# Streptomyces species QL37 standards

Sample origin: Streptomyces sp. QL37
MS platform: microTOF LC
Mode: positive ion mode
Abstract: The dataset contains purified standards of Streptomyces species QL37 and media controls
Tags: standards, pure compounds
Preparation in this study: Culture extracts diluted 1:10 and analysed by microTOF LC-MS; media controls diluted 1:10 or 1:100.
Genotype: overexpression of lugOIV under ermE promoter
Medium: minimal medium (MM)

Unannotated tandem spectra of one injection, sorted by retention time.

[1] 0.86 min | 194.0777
98.9725	100
109.0693	10
110.0704	10
112.9849	20
116.9828	9
117.0561	6
135.0007	6
138.0703	23
139.0778	8
152.9988	9

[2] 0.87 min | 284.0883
98.9741	100
116.9823	31
131.0029	43
134.9955	32
149.0149	18
155.0051	19
191.0173	45
195.0177	17
196.0471	26
215.0207	20

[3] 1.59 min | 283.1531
93.0639	10
122.0574	13
151.0400	8
172.9992	7
183.0324	7
211.1094	9
240.0828	11
260.0275	8
281.1345	23
283.1533	100

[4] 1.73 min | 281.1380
95.0829	7
120.0812	7
130.0765	7
145.1071	14
149.0214	8
173.0127	8
225.1120	8
247.1386	9
265.1524	11
281.1379	100

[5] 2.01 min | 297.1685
91.0426	11
105.0656	11
147.1174	6
148.9866	6
153.0529	8
163.0389	6
209.0461	7
279.1232	9
295.1513	65
297.1678	100

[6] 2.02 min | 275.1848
91.0505	37
93.0678	53
95.0826	48
105.0668	61
107.0840	41
109.0988	36
119.0838	100
121.0985	38
123.1130	95
133.0946	29

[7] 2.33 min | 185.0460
92.9940	100
93.9981	4
95.0108	8
109.9970	6
120.9915	65
123.0073	4
125.0212	12
139.0023	14
153.0167	92
154.0203	7

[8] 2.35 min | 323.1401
250.0653	44
251.0736	37
263.0898	26
265.0890	100
266.0951	54
273.0933	92
274.0974	26
290.0964	30
291.1017	39
305.1194	57

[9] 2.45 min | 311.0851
92.0465	23
108.0434	71
154.0647	18
156.0101	23
156.0768	100
173.0602	13
218.0220	21
230.0824	8
245.1079	21
311.0860	73

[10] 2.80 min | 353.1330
289.0893	27
292.0750	30
304.1085	30
307.0971	74
308.1022	18
311.0950	17
322.1206	25
335.0929	100
336.0979	20
339.1288	22

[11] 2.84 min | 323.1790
190.0459	20
262.1007	21
276.1093	20
277.1213	17
290.0957	30
303.1063	38
305.1166	30
306.1146	22
307.1087	37
321.1992	100

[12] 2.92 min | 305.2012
105.0662	39
121.0592	11
201.1430	20
202.1571	10
272.0994	8
273.0896	8
287.1075	16
288.1059	8
303.0980	8
305.2013	100

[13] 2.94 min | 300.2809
121.1013	12
195.0849	13
197.0674	17
215.0645	13
223.0796	13
225.0589	19
241.0883	60
243.0646	100
244.0714	17
283.0978	16

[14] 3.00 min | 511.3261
264.1500	3
265.1146	5
267.1576	100
268.1610	13
273.1542	11
282.1606	9
386.2328	10
386.7339	4

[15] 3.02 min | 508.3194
227.1663	9
264.1498	8
265.1062	45
267.1587	100
268.1624	6
273.1557	31
282.1622	28
386.2358	39
386.7360	22
387.2358	6

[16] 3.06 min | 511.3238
133.0986	10
251.1783	16
265.1033	68
266.1082	10
267.1583	100
268.1629	11
396.1232	11
420.2171	10
430.1337	10
493.2614	11

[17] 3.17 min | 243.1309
91.0467	9
95.0872	8
109.0724	8
113.0574	100
114.0597	13
159.0983	15
186.1104	8
213.1005	39
214.1105	97
215.1133	24

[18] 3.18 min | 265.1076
98.9793	91
110.9687	77
128.9815	100
171.0401	61
180.0450	53
183.0293	56
184.0482	56
187.0395	59
190.0275	55
237.0496	56

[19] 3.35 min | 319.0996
120.0807	16
248.0866	15
260.0812	13
271.0820	17
275.1008	17
276.0803	16
290.1145	18
291.1021	100
292.1030	18
303.1064	20

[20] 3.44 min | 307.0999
208.0422	8
226.0466	8
233.0774	8
258.0630	11
264.0816	100
265.0854	46
287.1142	12
290.0887	10
305.1239	14
307.0989	62

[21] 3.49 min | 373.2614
107.0843	12
109.0998	100
110.1032	15
123.1174	10
127.1108	9
133.0985	8
203.0345	14
295.0588	10
309.0759	56
310.0797	12

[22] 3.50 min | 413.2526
227.1247	23
228.1309	8
239.0404	5
239.1192	5
291.0969	9
315.1153	5
317.0771	5
375.2238	6
411.2051	5
413.2522	100

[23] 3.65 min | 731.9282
227.1393	33
257.1244	100
258.1251	16
298.2115	26
312.1974	10
326.2063	61
327.2144	17
425.2747	54
426.2769	19
524.3413	12

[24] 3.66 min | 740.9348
227.1399	49
257.1240	100
258.1282	12
298.2115	47
326.2076	83
327.2126	19
425.2762	56
426.2766	17
524.3419	19
587.2916	12

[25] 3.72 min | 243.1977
91.0487	44
95.0807	22
115.0490	23
127.0720	24
141.0666	26
165.9933	20
197.0535	29
215.0685	22
225.0591	21
228.0408	100

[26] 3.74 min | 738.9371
227.1404	23
257.1263	100
258.1298	10
298.2134	25
326.2100	53
327.2125	10
425.2777	44
426.2799	11
524.3460	17
584.3213	7

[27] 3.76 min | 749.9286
227.1407	29
257.1266	100
258.1287	11
298.2141	27
326.2100	62
327.2132	11
425.2784	40
426.2788	10
524.3458	15
587.2931	8

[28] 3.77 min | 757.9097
227.1414	50
257.1252	94
298.2128	50
326.2091	100
327.2126	23
425.2773	79
524.3444	28
688.3920	49
688.8954	39
757.9070	54

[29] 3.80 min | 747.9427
227.1418	19
241.1560	26
257.1252	100
258.1291	14
298.2123	18
312.2280	25
326.2068	32
340.2246	53
425.2767	26
439.2907	35

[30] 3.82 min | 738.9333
227.1403	59
257.1261	85
258.1324	25
298.2116	54
326.2093	100
327.2102	35
365.2319	31
395.2456	39
425.2755	76
735.4844	25

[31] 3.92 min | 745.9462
227.1425	61
255.1101	30
257.1271	100
298.2117	75
312.2296	31
326.2077	97
340.2271	69
425.2778	65
439.2922	35
679.8920	29

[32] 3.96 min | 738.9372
227.1411	62
257.1277	29
298.2144	62
299.2178	12
326.2092	100
327.2130	19
425.2790	70
426.2804	22
524.3447	25
668.3961	18

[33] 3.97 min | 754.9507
227.1424	14
241.1582	31
257.1256	100
312.2240	28
326.2157	16
340.2252	58
341.2346	18
425.2810	14
439.2915	48
538.3618	23

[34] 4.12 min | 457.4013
116.0708	13
257.2485	11
313.2751	100
314.2812	36
380.3114	11
391.1484	18
398.3329	32
399.3250	12
455.2854	13
457.4016	62

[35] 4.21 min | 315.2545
202.0782	5
230.0681	6
245.1017	6
273.0936	22
276.0776	22
289.0862	7
291.1035	9
301.0898	10
302.0891	5
304.0737	100

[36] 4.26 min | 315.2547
202.0731	11
245.0965	10
273.0926	17
276.0765	15
284.0865	8
289.0783	10
291.1038	23
301.0866	26
303.0629	11
304.0755	100

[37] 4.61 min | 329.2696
91.0455	6
107.0865	6
123.1195	4
173.0423	4
186.2144	20
187.2266	8
189.0331	7
326.3802	100
327.3824	62

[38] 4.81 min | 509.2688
251.1815	8
303.0988	20
304.1100	46
305.1138	10
339.2922	10
397.1479	26
452.2023	20
453.2078	72
454.2106	29
509.2690	100

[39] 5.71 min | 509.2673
302.0937	60
303.1071	33
304.1113	37
369.1210	29
397.1393	30
411.1725	34
452.1984	36
453.2103	42
507.3686	27
509.2679	100

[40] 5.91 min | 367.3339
91.0521	44
95.0845	58
109.0960	51
131.0811	60
133.0992	60
143.0810	39
145.0975	76
147.1156	38
159.1171	59
365.2863	100

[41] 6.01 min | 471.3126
109.0971	27
267.1659	76
273.0963	21
313.2772	85
427.2844	22
429.3130	23
454.4066	24
468.4665	24
469.3517	100
469.4690	35

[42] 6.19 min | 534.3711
282.2815	10
377.1919	8
433.2498	7
434.2488	3
532.3616	100
532.8602	61

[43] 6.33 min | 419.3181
121.0282	7
123.1128	5
149.0213	100
150.0258	8
177.1622	5
307.1954	6
369.3662	10
371.3467	7
417.3162	22
419.3234	58

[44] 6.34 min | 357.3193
255.2197	4
284.2951	40
285.2955	11
354.3722	100
355.3738	42
357.3181	42

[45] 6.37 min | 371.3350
95.0811	6
109.0991	9
217.1611	5
231.1784	5
273.2227	6
312.3387	7
353.3226	6
368.4168	11
369.3231	52
371.3351	100

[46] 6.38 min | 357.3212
259.2032	8
260.2179	3
273.2272	13
284.2848	8
354.3717	19
355.2976	23
357.3214	100

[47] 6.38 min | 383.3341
95.0824	15
111.1143	6
123.1168	5
217.1544	5
301.2448	6
331.3362	6
333.3509	7
380.3478	5
381.3228	37
383.3345	100

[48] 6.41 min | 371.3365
101.0577	7
109.1008	8
231.1913	8
257.1789	7
259.2120	6
350.3100	7
353.3120	13
368.4116	11
369.3175	39
371.3372	100

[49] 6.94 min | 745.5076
439.2680	8
490.3239	9
562.3913	8
635.4466	8
663.4487	10
741.9007	12
742.0948	20
742.5045	10
742.9045	8
745.5112	100

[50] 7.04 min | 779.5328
389.2512	6
410.2515	5
585.3973	4
762.2563	5
775.7571	8
776.0311	7
776.2870	7
776.5422	5
777.5290	6
779.5318	100

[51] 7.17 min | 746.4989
383.1442	11
439.2049	29
440.2098	7
495.2676	100
496.2730	39
551.3316	95
552.3353	34
607.3943	37
608.3978	19
663.4609	7

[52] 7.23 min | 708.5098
439.1995	19
495.2622	100
496.2662	45
497.2804	13
551.3214	92
552.3318	54
607.3836	50
608.3868	29
663.4354	14
664.4570	13

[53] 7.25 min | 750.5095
497.3171	7
551.3231	12
552.3322	8
607.3914	12
608.3887	26
663.4482	11
664.4518	21
665.4542	13
747.5197	10
750.5071	100

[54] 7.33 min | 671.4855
257.1599	14
483.3795	8
511.3760	100
512.3770	56
513.3865	9
517.4630	7
524.3890	7
667.9534	9
669.4301	36
669.9405	17

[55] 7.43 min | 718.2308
270.1851	4
367.8880	4
375.2476	4
427.7570	4
527.6795	4
547.3607	4
562.3732	4
607.3857	6
620.9011	5
718.2303	100

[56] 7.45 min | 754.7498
284.2568	5
665.4321	5
692.7839	5
750.5109	9
750.7114	5
750.9084	7
751.1129	10
751.3112	10
751.4963	7
754.7495	100

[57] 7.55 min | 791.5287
754.5078	5
776.5140	6
780.5288	6
788.5983	6
788.7208	8
788.8752	37
789.2014	54
789.5402	38
789.8697	21
791.5267	100

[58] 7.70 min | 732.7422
206.1338	4
276.8470	4
407.9306	4
475.3050	5
518.6714	4
584.9037	5
728.9805	5
729.4760	4
730.4852	6
732.7415	100

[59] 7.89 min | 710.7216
237.1558	5
433.2756	5
504.8133	5
615.7225	5
640.8018	5
707.0814	6
707.4567	8
707.6561	7
707.8551	11
710.7205	100

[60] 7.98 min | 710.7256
122.9813	4
546.8703	5
555.3387	6
563.3800	4
604.3930	5
699.0571	5
706.8949	5
708.0624	5
708.4775	6
710.7258	100

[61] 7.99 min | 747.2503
709.3819	100
710.3851	23
711.3868	11
743.8105	3
744.8497	40
745.1807	50
745.5165	33
747.2549	66

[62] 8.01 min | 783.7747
504.3231	4
540.3581	4
555.3687	5
747.2565	4
779.9290	9
780.1137	6
780.3154	8
780.5223	6
780.7064	5
783.7728	100

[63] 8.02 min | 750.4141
693.3540	5
709.3883	100
710.3898	51
711.3894	43
712.3913	20
747.0070	7
747.2607	12
747.5109	14
747.7675	7
748.0087	5

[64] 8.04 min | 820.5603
569.8875	3
783.7827	3
805.5541	3
816.3002	3
816.6834	5
817.3503	3
817.5785	3
817.9478	4
818.1562	3
820.5587	100

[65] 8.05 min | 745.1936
467.3199	6
548.3530	8
709.3887	44
732.8973	9
741.7126	15
741.9125	19
742.1020	23
742.3091	8
743.6777	11
745.1853	100

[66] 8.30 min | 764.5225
750.4906	6
753.6983	7
761.5087	54
761.7613	100
762.0094	91
762.2682	52
762.5088	60
762.7420	14
762.9021	14
764.5281	62

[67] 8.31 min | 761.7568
331.2351	3
424.7701	3
585.0569	3
725.7271	3
732.8871	3
757.4938	3
758.0101	3
759.6496	6
760.0899	8
761.7620	100

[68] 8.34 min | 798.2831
782.7183	5
782.9334	5
794.3235	6
794.5252	24
794.7137	13
794.9215	17
795.1201	9
795.5052	8
796.7384	7
798.2809	100

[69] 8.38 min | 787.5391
468.3102	3
482.3194	3
607.4091	3
750.5050	4
764.1990	4
783.8735	4
785.5223	10
785.7040	4
785.9996	5
787.5390	100

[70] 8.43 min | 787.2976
750.7666	3
776.9370	2
783.1340	3
783.3404	5
783.5452	5
784.2252	3
785.3604	3
785.5320	11
785.7092	4
787.2915	100

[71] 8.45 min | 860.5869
823.8134	5
841.3446	6
849.7911	6
849.9784	6
850.1862	10
858.3994	5
858.5928	13
858.7861	19
858.9874	23
860.5906	100

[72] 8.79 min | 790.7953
723.4950	3
776.5402	4
786.3461	3
787.0373	5
787.2869	6
788.3361	3
788.6725	4
788.7551	3
788.9294	3
790.7976	100

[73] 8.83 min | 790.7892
651.4317	3
773.5294	3
773.9312	3
787.0306	3
787.5238	4
788.1422	4
788.3491	4
788.5563	5
788.9260	3
790.7970	100

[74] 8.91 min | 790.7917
446.2917	2
607.4061	4
773.5249	3
773.9249	2
777.1174	3
788.1531	3
788.3315	5
788.7304	3
789.1258	4
790.7925	100

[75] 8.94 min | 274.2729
254.2461	7
256.2702	5
257.2766	13
272.1056	7
274.2758	100

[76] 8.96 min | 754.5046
453.3052	6
591.3802	5
722.9498	4
729.1666	4
742.6869	5
751.0778	4
751.4867	5
751.6962	4
752.5160	5
754.5073	100

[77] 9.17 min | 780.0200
555.3642	4
768.1164	4
776.3115	3
776.7274	9
776.9130	21
777.1238	16
777.3116	20
777.5214	10
777.9064	9
780.0268	100
